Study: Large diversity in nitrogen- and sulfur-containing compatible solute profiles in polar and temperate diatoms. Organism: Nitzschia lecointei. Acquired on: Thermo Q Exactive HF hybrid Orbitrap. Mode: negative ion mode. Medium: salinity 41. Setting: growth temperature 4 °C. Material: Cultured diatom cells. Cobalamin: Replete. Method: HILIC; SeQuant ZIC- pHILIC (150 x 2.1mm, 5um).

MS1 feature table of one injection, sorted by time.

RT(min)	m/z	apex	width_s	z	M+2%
17.94	173.046	2.8e5	8	-	-
17.94	116.024	2.7e5	5	-	-
17.94	147.067	2.6e5	7	-	-
17.94	146.071	2.5e5	6	-	-
17.94	177.078	2.5e5	7	-	-
17.94	160.051	2.4e5	12	-	-
17.94	190.073	2.0e5	14	-	-
17.94	191.093	2.0e5	6	-	-
17.94	89.013	1.6e5	6	-	-
17.94	184.062	1.6e5	6	-	-
17.94	178.062	1.3e5	10	-	-
17.94	203.093	1.3e5	8	-	-
17.95	198.078	2.0e5	34	-	-
17.95	165.078	1.2e5	16	-	-
17.95	115.075	1.1e5	8	-	-
17.98	71.013	2.8e5	149	-	-
17.98	61.004	2.6e5	17	-	-
18.01	114.935	1.4e5	12	-	-
18.01	114.055	1.1e5	19	-	-
18.05	140.965	3.2e5	60	-	-
18.06	60.973	1.9e5	5	-	-
18.06	123.019	1.4e5	7	-	-
18.08	113.035	1.5e5	10	-	-
18.08	171.012	1.2e5	21	-	-
18.08	191.019	9.3e4	13	-	-
18.09	60.869	5.8e5	20	-	-
18.09	214.080	2.2e5	49	-	-
18.09	228.070	1.2e5	9	-	-
18.11	76.003	2.7e5	8	-	-
18.11	60.979	2.4e5	18	-	-
18.11	111.019	2.3e5	10	-	-
18.11	69.008	2.2e5	8	-	-
18.11	67.029	2.1e5	8	-	-
18.11	121.028	2.0e5	8	-	-
18.11	140.046	1.6e5	11	-	-
18.11	139.050	1.5e5	7	-	-
18.11	72.008	1.4e5	5	-	-
18.11	115.075	1.1e5	6	-	-
18.12	121.051	5.8e5	7	-	-
18.12	82.040	5.4e5	10	-	-
18.12	130.040	4.2e5	7	-	-
18.12	124.051	3.8e5	8	-	-
18.12	107.043	3.4e5	8	-	-
18.12	61.027	2.8e5	10	-	-
18.12	119.024	1.7e5	9	-	-
18.12	133.040	1.6e5	4	-	-
18.12	214.079	1.6e5	7	-	-
18.12	94.029	1.4e5	20	-	-
18.12	144.056	1.4e5	8	-	-
18.12	191.057	1.1e5	7	-	-
18.12	98.954	9.1e4	6	-	-
18.14	66.009	6.7e5	7	-	-
18.14	149.046	3.7e5	8	-	-
18.14	93.008	3.3e5	10	-	-
18.14	90.009	3.2e5	9	-	-
18.14	164.046	2.2e5	7	-	-
18.14	72.992	1.6e5	41	-	-
18.14	76.987	1.5e5	6	-	-
18.14	127.050	1.5e5	10	-	-
18.14	108.056	1.5e5	13	-	-
18.14	138.030	1.4e5	16	-	-
18.14	228.089	9.9e4	5	-	-
18.15	114.055	8.4e4	13	-	-
18.17	88.003	1.2e5	7	-	-
18.19	61.017	6.2e5	6	-	-
18.19	61.017	3.8e5	8	-	-
18.19	206.952	1.9e5	36	-	-
18.19	117.018	1.5e5	20	-	-
18.19	280.906	1.0e5	5	-	-
18.20	145.097	4.1e5	15	-	-
18.20	60.974	1.5e5	6	-	-
18.20	64.000	1.3e5	11	-	-
18.23	227.458	2.3e5	63	-	-
18.23	114.935	9.4e4	8	-	-
18.23	95.979	8.6e4	19	-	-
18.26	178.062	1.3e5	8	-	-
18.26	96.969	1.2e5	36	-	-
18.28	145.097	4.5e5	11	-	-
18.28	115.039	1.6e5	49	-	-
18.28	133.059	1.1e5	7	-	-
18.30	227.461	1.5e5	9	-	-
18.30	89.023	1.3e5	13	-	-
18.30	96.056	1.3e5	18	-	-
18.33	133.984	1.8e5	54	-	-
18.33	98.955	1.5e5	22	-	-
18.34	213.074	2.1e5	9	-	-
18.34	166.054	1.6e5	6	-	-
18.34	114.935	1.2e5	8	-	-
18.36	94.004	1.7e5	8	-	-
18.36	118.941	1.4e5	10	-	-
18.36	88.003	1.1e5	15	-	-
18.37	66.009	6.2e5	8	-	-
18.37	82.040	4.9e5	8	-	-
18.37	108.019	4.3e5	6	-	-
18.37	97.040	3.1e5	15	-	-
18.37	61.005	2.6e5	17	-	-
18.37	146.035	2.3e5	13	-	-
18.37	113.035	1.9e5	13	-	-
18.37	116.024	1.7e5	20	-	-
18.37	172.062	1.7e5	8	-	-
18.37	72.008	1.6e5	14	-	-
18.37	120.019	1.2e5	9	-	-
18.39	60.979	2.8e5	25	-	-
18.39	61.007	2.0e5	8	-	-
18.39	91.021	1.2e5	24	-	-
18.39	112.039	1.0e5	7	-	-
18.39	123.901	8.3e4	10	-	-
18.42	160.051	2.3e5	29	-	-
18.42	188.954	1.5e5	33	-	-
18.42	60.974	1.3e5	8	-	-
18.42	188.057	1.2e5	18	-	-
18.42	61.009	1.2e5	9	-	-
18.42	165.040	1.1e5	9	-	-
18.44	202.073	1.6e5	46	-	-
18.44	216.089	1.6e5	19	-	-
18.45	148.952	1.2e5	12	-	-
18.45	80.916	1.1e5	20	-	-
18.45	249.970	1.1e5	9	-	-
18.47	61.017	5.1e5	8	-	-
18.47	110.035	3.9e5	8	-	-
18.47	121.040	3.3e5	6	-	-
18.47	166.062	1.7e5	13	-	-
18.47	152.046	1.5e5	18	-	-
18.47	165.078	8.9e4	8	-	-
18.48	65.013	7.6e5	9	-	-
18.48	99.019	2.4e5	8	-	-
18.48	121.028	1.5e5	20	-	-
18.48	67.029	1.4e5	7	-	-
18.48	139.050	1.4e5	9	-	-
18.48	84.008	1.1e5	8	-	-
18.48	184.062	9.4e4	8	-	-
18.50	123.019	9.6e4	8	-	-
18.55	176.932	1.2e5	20	-	-
18.55	228.070	1.1e5	8	-	-
18.55	99.008	1.1e5	36	-	-
18.58	75.993	3.3e5	209	-	-
18.58	61.027	3.0e5	34	-	-
18.58	112.998	1.4e5	21	-	-
18.58	115.075	1.1e5	17	-	-
18.58	114.055	1.1e5	6	-	-
18.59	60.978	1.5e5	6	-	-
18.61	60.967	3.8e5	6	-	-
18.61	185.083	8.9e4	5	-	-
18.62	100.039	1.1e5	6	-	-
18.64	161.083	1.3e5	5	-	-
18.65	198.078	2.2e5	28	-	-
18.65	120.019	1.2e5	13	-	-
18.67	139.050	1.2e5	7	-	-
18.67	102.055	9.2e4	11	-	-
18.69	131.035	5.7e5	26	-	-
18.69	96.056	1.2e5	8	-	-
18.69	110.024	9.4e4	14	-	-
18.70	92.024	7.5e5	5	-	-
18.70	66.009	5.3e5	9	-	-
18.70	107.024	4.8e5	15	-	-
18.70	162.067	3.1e5	23	-	-
18.70	149.046	2.6e5	14	-	-
18.70	61.036	2.5e5	16	-	-
18.70	152.046	2.0e5	16	-	-
18.70	94.029	1.9e5	14	-	-
18.70	201.078	1.5e5	10	-	-
18.70	87.019	1.4e5	18	-	-
18.70	228.089	1.2e5	11	-	-
18.70	127.050	1.1e5	10	-	-
18.70	133.059	1.1e5	11	-	-
18.70	94.992	1.0e5	11	-	-
18.70	193.073	8.6e4	16	-	-
18.72	165.019	1.6e5	22	-	-
18.72	64.000	1.6e5	9	-	-
18.73	135.055	1.6e5	13	-	-
18.73	95.979	1.2e5	8	-	-
18.75	271.075	9.1e4	7	-	-
18.76	72.008	1.2e5	8	-	-
18.76	156.077	1.2e5	17	-	-
18.78	195.086	2.2e5	18	-	-
18.78	133.984	1.8e5	17	-	-
18.78	114.935	1.4e5	33	-	-
18.78	337.907	1.2e5	14	-	-
18.78	89.013	1.1e5	8	-	-
18.78	114.055	9.4e4	5	-	-
18.79	213.084	1.8e5	19	-	-
18.79	146.072	1.6e5	25	-	-
18.79	117.018	1.5e5	12	-	-
18.81	72.992	1.3e5	27	-	-
18.85	60.979	3.3e5	30	-	-
18.85	214.079	2.1e5	21	-	-
18.85	253.077	1.5e5	21	-	-
18.85	84.008	1.1e5	20	-	-
18.89	143.107	1.1e5	15	-	-
18.90	60.869	6.5e5	23	-	-
18.90	61.004	2.6e5	17	-	-
18.92	216.089	1.4e5	6	-	-
18.92	166.054	1.3e5	32	-	-
18.92	110.024	9.6e4	6	-	-
18.93	73.028	1.4e5	8	-	-
18.93	206.952	1.2e5	16	-	-
18.95	227.454	1.8e5	49	-	-
18.95	164.046	1.3e5	15	-	-
18.95	128.034	1.0e5	5	-	-
18.96	90.009	3.4e5	21	-	-
18.96	140.046	1.8e5	6	-	-
18.96	134.071	1.5e5	21	-	-
18.96	160.051	1.4e5	6	-	-
18.96	123.019	1.4e5	14	-	-
18.96	150.030	1.3e5	9	-	-
18.96	138.030	1.1e5	18	-	-
18.98	165.078	8.2e4	7	-	-
18.99	67.029	1.7e5	10	-	-
19.01	61.003	3.6e5	18	-	-
19.02	171.012	1.6e5	40	-	-
19.04	115.075	1.1e5	39	-	-
19.04	91.021	1.0e5	16	-	-
19.05	141.001	1.1e5	10	-	-
19.07	61.027	2.8e5	22	-	-
19.07	61.005	2.8e5	32	-	-
19.07	96.969	1.5e5	23	-	-
19.07	99.008	9.0e4	6	-	-
19.08	147.067	2.7e5	49	-	-
19.08	160.051	1.9e5	5	-	-
19.08	94.029	1.4e5	20	-	-
19.10	117.018	1.5e5	19	-	-
19.10	112.039	8.7e4	6	-	-
19.12	166.062	1.6e5	12	-	-
19.12	60.973	1.6e5	20	-	-
19.12	133.040	1.3e5	10	-	-
19.13	60.869	6.5e5	10	-	-
19.13	118.941	1.3e5	13	-	-
19.13	146.024	7.4e4	13	-	-
19.18	157.012	1.3e5	16	-	-
19.19	214.080	2.1e5	19	-	-
19.19	115.039	1.5e5	59	-	-
19.19	84.008	1.3e5	8	-	-
19.19	73.028	1.1e5	8	-	-
19.21	94.992	1.1e5	22	-	-
19.24	61.009	1.6e5	11	-	-
19.24	89.023	1.5e5	16	-	-
19.24	191.057	1.2e5	7	-	-
19.29	337.907	1.8e5	19	-	-
19.30	61.017	5.7e5	11	-	-
19.32	72.992	1.8e5	23	-	-
19.32	120.019	1.6e5	13	-	-
19.32	174.067	1.1e5	16	-	-
19.33	81.045	7.0e5	8	-	-
19.33	82.040	6.7e5	4	-	-
19.33	66.009	6.3e5	6	-	-
19.33	98.024	5.8e5	44	-	-
19.33	95.024	5.8e5	6	-	-
19.33	110.035	5.4e5	8	-	-
19.33	150.066	5.3e5	8	-	-
19.33	108.019	5.0e5	5	-	-
19.33	107.043	4.4e5	14	-	-
19.33	67.029	2.8e5	10	-	-
19.33	127.050	2.7e5	7	-	-
19.33	76.003	2.6e5	5	-	-
19.33	111.019	2.6e5	20	-	-
19.33	150.030	2.3e5	12	-	-
19.33	140.046	2.2e5	22	-	-
19.33	98.035	2.1e5	10	-	-
19.33	94.029	2.0e5	16	-	-
19.33	123.019	1.7e5	16	-	-
19.33	134.071	1.7e5	10	-	-
19.33	139.050	1.4e5	12	-	-
19.33	110.024	1.2e5	13	-	-
19.35	112.039	1.2e5	7	-	-
19.36	188.954	1.3e5	31	-	-
19.36	272.924	1.2e5	7	-	-
19.36	100.003	1.0e5	18	-	-
19.38	112.998	1.7e5	47	-	-
19.39	213.074	2.0e5	17	-	-
19.39	171.012	1.6e5	60	-	-
19.41	93.008	3.3e5	21	-	-
19.41	203.093	1.4e5	7	-	-
19.43	61.027	3.1e5	22	-	-
19.43	60.957	2.4e5	10	-	-
19.43	64.000	1.6e5	8	-	-
19.43	249.970	1.3e5	7	-	-
19.43	98.955	1.0e5	16	-	-
19.46	61.001	7.3e5	11	-	-
19.46	61.027	2.6e5	20	-	-
19.46	173.046	2.0e5	28	-	-
19.46	135.055	1.6e5	20	-	-
19.47	118.040	6.7e5	5	-	-
19.47	130.040	6.1e5	9	-	-
19.47	107.024	5.5e5	5	-	-
19.47	157.051	5.2e5	14	-	-
19.47	171.067	5.1e5	5	-	-
19.47	186.078	4.3e5	4	-	-
19.47	90.009	4.2e5	14	-	-
19.47	162.067	3.5e5	8	-	-
19.47	149.046	3.5e5	7	-	-
19.47	116.024	3.2e5	10	-	-
19.47	187.062	3.1e5	6	-	-
19.47	119.024	2.4e5	15	-	-
19.47	144.056	2.2e5	26	-	-
19.47	166.062	2.2e5	30	-	-
19.47	216.089	2.1e5	10	-	-
19.47	164.046	2.1e5	8	-	-
19.47	67.029	1.8e5	9	-	-
19.47	161.083	1.6e5	6	-	-
19.47	143.107	1.1e5	10	-	-
19.49	134.035	7.1e5	5	-	-
19.49	133.051	4.5e5	31	-	-
19.49	189.078	4.1e5	10	-	-
19.49	121.040	3.9e5	5	-	-
19.49	160.051	3.7e5	8	-	-
19.49	202.073	3.2e5	9	-	-
19.49	161.046	3.2e5	5	-	-
19.49	146.072	2.3e5	32	-	-
19.49	190.073	2.2e5	14	-	-
19.49	198.078	2.1e5	22	-	-
19.49	138.030	1.7e5	34	-	-
19.49	183.067	1.6e5	10	-	-
19.49	141.001	1.3e5	34	-	-
19.50	60.869	5.9e5	26	-	-
19.52	283.265	1.3e5	32	-	-
19.53	198.956	9.1e4	12	-	-
19.57	585.324	3.1e5	19	-	-
19.57	89.023	1.4e5	12	-	-
19.57	101.060	9.1e4	18	-	-
19.58	61.017	7.4e5	5	-	-
19.61	108.039	1.3e5	34	-	-
19.63	61.003	4.2e5	7	-	-
19.63	61.009	1.8e5	28	-	-
19.63	121.028	1.5e5	7	-	-
19.63	111.008	9.4e4	7	-	-
19.64	95.979	1.2e5	18	-	-
19.66	61.115	6.8e5	121	-	-
19.66	214.080	1.8e5	19	-	-
19.67	159.067	4.3e5	10	-	-
19.67	108.019	3.9e5	14	-	-
19.67	90.009	3.9e5	7	-	-
19.67	160.051	3.3e5	9	-	-
19.67	177.078	2.9e5	7	-	-
19.67	190.073	1.8e5	14	-	-
19.67	216.089	1.7e5	11	-	-
19.67	135.030	1.5e5	10	-	-
19.67	184.062	1.5e5	13	-	-
19.67	139.050	1.5e5	12	-	-
19.67	161.082	1.5e5	7	-	-
19.67	228.070	1.2e5	25	-	-
19.69	69.008	2.4e5	10	-	-
19.69	88.003	1.3e5	11	-	-
19.69	193.073	1.1e5	7	-	-
19.71	60.979	3.1e5	22	-	-
19.71	64.000	1.9e5	8	-	-
19.71	136.939	1.8e5	34	-	-
19.71	110.024	1.1e5	12	-	-
19.72	61.027	3.1e5	30	-	-
19.72	191.057	1.4e5	10	-	-
19.74	107.024	5.0e5	6	-	-
19.74	76.003	1.8e5	8	-	-
19.74	87.019	1.8e5	62	-	-
19.74	94.004	1.4e5	10	-	-
19.75	82.040	3.6e5	10	-	-
19.75	67.029	2.1e5	8	-	-
19.77	96.056	1.9e5	18	-	-
19.77	117.018	1.4e5	22	-	-
19.80	96.969	1.1e5	14	-	-
19.81	123.019	1.7e5	39	-	-
19.81	256.947	8.5e4	10	-	-
19.85	148.961	4.2e5	133	-	-
19.85	100.985	2.6e5	111	-	-
19.86	206.163	1.2e5	12	-	-
19.86	176.932	1.1e5	10	-	-
19.88	112.998	2.0e5	20	-	-
19.89	89.023	1.3e5	16	-	-
19.91	107.024	7.2e5	4	-	-
19.91	98.024	7.1e5	47	-	-
19.91	66.009	6.3e5	4	-	-
19.91	82.040	5.3e5	5	-	-
19.91	110.035	5.3e5	4	-	-
19.91	124.051	4.6e5	10	-	-
19.91	111.055	3.9e5	4	-	-
19.91	138.066	3.6e5	4	-	-
19.91	69.008	2.7e5	13	-	-
19.91	113.035	2.4e5	20	-	-
19.91	134.071	1.9e5	24	-	-
19.91	173.083	1.7e5	55	-	-
19.91	96.969	1.6e5	22	-	-
19.92	118.941	1.1e5	9	-	-
19.94	60.973	1.5e5	4	-	-
19.94	249.970	1.0e5	8	-	-
19.96	114.935	1.5e5	22	-	-
19.99	110.043	1.9e5	10	-	-
20.00	60.869	5.4e5	9	-	-
20.00	97.040	3.4e5	5	-	-
20.00	127.050	1.6e5	13	-	-
20.00	98.035	1.5e5	9	-	-
20.02	61.036	3.0e5	33	-	-
20.02	191.975	1.2e5	25	-	-
20.05	143.107	1.1e5	12	-	-
20.07	90.009	7.4e5	5	-	-
20.07	171.067	7.4e5	5	-	-
20.07	147.067	4.6e5	6	-	-
20.07	160.051	4.4e5	5	-	-
20.07	133.040	3.6e5	16	-	-
20.07	120.019	2.8e5	7	-	-
20.07	228.089	2.8e5	7	-	-
20.07	135.055	2.6e5	19	-	-
20.07	166.062	2.1e5	14	-	-
